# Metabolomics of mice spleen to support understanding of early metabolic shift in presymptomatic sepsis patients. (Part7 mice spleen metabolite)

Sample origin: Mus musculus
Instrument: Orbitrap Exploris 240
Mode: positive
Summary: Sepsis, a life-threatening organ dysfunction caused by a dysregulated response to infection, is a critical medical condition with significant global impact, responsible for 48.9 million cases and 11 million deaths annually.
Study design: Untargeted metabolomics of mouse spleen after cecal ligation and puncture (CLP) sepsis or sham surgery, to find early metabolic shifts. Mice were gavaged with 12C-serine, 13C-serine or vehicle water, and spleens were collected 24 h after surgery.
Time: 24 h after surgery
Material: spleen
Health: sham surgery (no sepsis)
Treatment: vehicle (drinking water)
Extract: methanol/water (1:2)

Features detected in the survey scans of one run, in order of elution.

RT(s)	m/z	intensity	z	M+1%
336	86.184	1.1e6	-	-
336	780.042	1.1e6	-	-
336	86.162	1.1e6	-	-
336	786.229	1.1e6	1	21
336	780.244	1.0e6	-	-
336	786.630	1.0e6	-	-
336	150.058	1.0e6	-	-
336	778.249	9.5e5	-	-
336	86.206	8.1e5	-	-
336	778.049	7.5e5	1	35
336	974.801	7.5e5	-	-
336	778.850	7.4e5	-	-
336	452.740	7.0e5	2	46
336	972.810	6.5e5	-	-
336	364.209	6.3e5	3	48
336	780.444	6.2e5	1	21
336	86.139	5.1e5	-	-
336	779.643	4.9e5	1	61
336	393.250	4.6e5	-	-
336	361.209	4.2e5	-	-
336	304.150	4.2e5	-	-
336	86.228	4.1e5	-	-
336	972.560	3.3e5	2	124
336	783.238	3.2e5	-	-
336	352.708	2.6e5	-	-
336	509.306	2.4e6	1	24
336	393.733	1.2e6	2	45
336	646.206	1.1e6	-	-
336	424.230	1.0e6	-	-
336	786.831	7.1e5	-	-
336	602.387	4.9e5	-	-
336	787.031	4.7e5	-	-
336	473.308	4.2e5	-	-
336	468.257	4.1e5	-	-
336	417.246	3.9e5	-	-
336	562.316	3.7e5	-	-
336	430.278	3.1e5	-	-
336	542.329	2.9e5	-	-
336	320.195	2.8e5	-	-
336	730.835	2.7e5	-	-
337	260.160	2.4e6	1	13
337	213.160	1.2e6	-	-
337	310.174	8.0e5	-	-
337	749.183	4.2e5	-	-
337	630.008	4.0e5	3	88
337	418.230	3.2e5	-	-
337	382.162	2.8e5	-	-
337	667.542	2.7e5	-	-
337	421.764	2.7e5	-	-
337	668.211	2.7e5	-	-
338	485.359	1.9e6	1	27
338	283.129	1.7e6	-	-
338	801.652	1.6e6	-	-
338	800.851	1.6e6	1	53
338	318.166	7.7e5	-	-
338	406.201	6.2e5	-	-
338	804.054	5.9e5	-	-
338	667.877	5.5e5	-	-
338	803.854	5.1e5	-	-
338	685.641	5.0e5	-	-
338	804.255	4.6e5	-	-
338	749.434	4.1e5	-	-
338	242.150	3.7e5	-	-
338	804.457	2.6e5	-	-
338	496.256	2.5e6	2	42
338	290.171	9.2e5	-	-
338	654.874	8.6e5	-	-
338	384.685	8.4e5	-	-
338	442.199	8.3e5	-	-
338	671.135	8.1e5	2	47
338	654.706	7.1e5	3	91
338	316.212	6.8e5	-	-
338	685.391	6.6e5	-	-
338	670.884	6.6e5	2	103
338	788.451	6.5e5	-	-
338	321.099	5.4e5	-	-
338	667.710	5.2e5	3	79
338	157.133	5.0e5	-	-
338	225.121	4.7e5	-	-
338	796.229	4.5e5	-	-
338	796.630	4.0e5	-	-
338	655.208	4.0e5	-	-
338	720.005	3.8e5	-	-
338	790.042	3.6e5	-	-
338	654.539	3.6e5	-	-
338	685.140	3.5e5	-	-
338	522.295	3.5e5	-	-
338	719.718	2.9e5	-	-
338	796.029	2.8e5	-	-
338	685.892	2.7e5	-	-
339	320.182	1.9e6	-	-
339	136.076	1.7e6	-	-
339	399.266	1.4e6	2	48
339	688.894	1.1e6	2	45
339	342.164	1.0e6	-	-
339	688.643	7.8e5	2	109
339	788.650	5.6e5	-	-
339	788.249	5.5e5	-	-
339	347.177	5.4e5	-	-
339	236.092	4.8e5	-	-
339	291.074	4.6e5	-	-
339	475.288	4.5e5	-	-
339	850.748	4.4e5	-	-
339	340.198	4.4e5	-	-
339	850.497	4.3e5	2	66
339	796.430	4.1e5	-	-
339	284.160	3.6e5	-	-
339	719.861	3.3e5	-	-
339	788.851	3.1e5	-	-
340	302.196	1.7e6	-	-
340	331.234	1.3e6	1	17
340	542.837	8.2e5	2	53
340	519.536	2.9e5	-	-
340	692.044	2.0e6	3	109
340	286.176	1.4e6	-	-
340	89.060	1.2e6	-	-
340	133.086	1.1e6	-	-
340	217.105	8.0e5	-	-
340	324.192	7.3e5	-	-
340	319.140	6.8e5	-	-
340	306.179	5.1e5	-	-
340	177.112	4.5e5	-	-
340	345.212	4.2e5	-	-
340	547.309	3.8e5	-	-
340	379.209	3.7e5	-	-
340	303.131	3.5e5	-	-
340	611.351	3.0e5	-	-
340	107.070	2.9e5	-	-
341	359.240	1.8e6	-	-
341	536.804	1.6e6	2	54
341	401.287	1.3e6	-	-
341	173.128	1.1e6	-	-
341	132.102	1.0e6	-	-
341	317.210	9.4e5	3	51
341	201.123	9.3e5	-	-
341	475.312	6.6e5	-	-
341	382.245	5.8e5	-	-
341	274.176	4.7e5	-	-
341	449.790	4.6e5	-	-
341	189.123	3.7e5	-	-
341	319.059	3.6e5	-	-
341	358.205	3.5e5	3	62
341	294.145	3.4e5	-	-
341	479.500	3.4e5	-	-
341	599.123	2.6e5	-	-
341	343.198	2.6e5	-	-
342	292.133	2.1e6	1	12
342	947.047	2.0e6	1	81
342	496.628	9.3e5	3	90
342	632.035	8.9e5	-	-
342	631.868	7.4e5	3	106
342	346.137	7.3e5	-	-
342	769.024	5.7e5	-	-
342	768.824	5.5e5	-	-
342	762.637	5.2e5	-	-
342	761.043	5.1e5	-	-
342	744.439	4.9e5	2	90
342	357.213	4.6e5	-	-
342	632.370	4.5e5	-	-
342	760.843	4.3e5	-	-
342	769.224	3.9e5	-	-
342	762.838	3.8e5	-	-
342	631.701	3.7e5	-	-
342	401.239	3.5e5	-	-
342	769.424	3.5e5	-	-
342	269.653	3.2e5	-	-
342	84.250	3.0e5	-	-
342	301.116	2.8e5	-	-
342	952.793	2.8e5	2	79
342	331.198	2.7e5	-	-
342	768.623	2.7e5	-	-
342	84.272	2.7e5	-	-
342	953.045	2.6e5	-	-
342	418.907	6.0e5	3	70
342	345.250	4.4e5	-	-
342	762.436	4.3e5	-	-
342	609.306	4.1e5	-	-
342	761.245	3.8e5	-	-
342	351.166	3.6e5	-	-
342	495.741	3.4e5	-	-
342	437.252	2.9e5	-	-
342	627.858	2.8e5	-	-
343	478.808	3.2e5	-	-
343	515.283	2.9e5	-	-
344	778.450	2.4e6	-	-
344	778.651	1.8e6	-	-
344	233.150	1.8e6	-	-
344	318.202	1.5e6	-	-
344	778.049	1.0e6	1	49
344	406.274	6.8e5	-	-
344	648.876	5.1e5	-	-
344	562.314	5.0e5	2	53
344	648.709	4.6e5	-	-
344	640.367	3.7e5	-	-
344	565.260	3.6e5	-	-
344	973.319	3.1e5	-	-
344	972.309	3.1e5	-	-
344	305.171	3.1e5	-	-
344	649.044	2.7e5	-	-
344	768.241	2.6e6	-	-
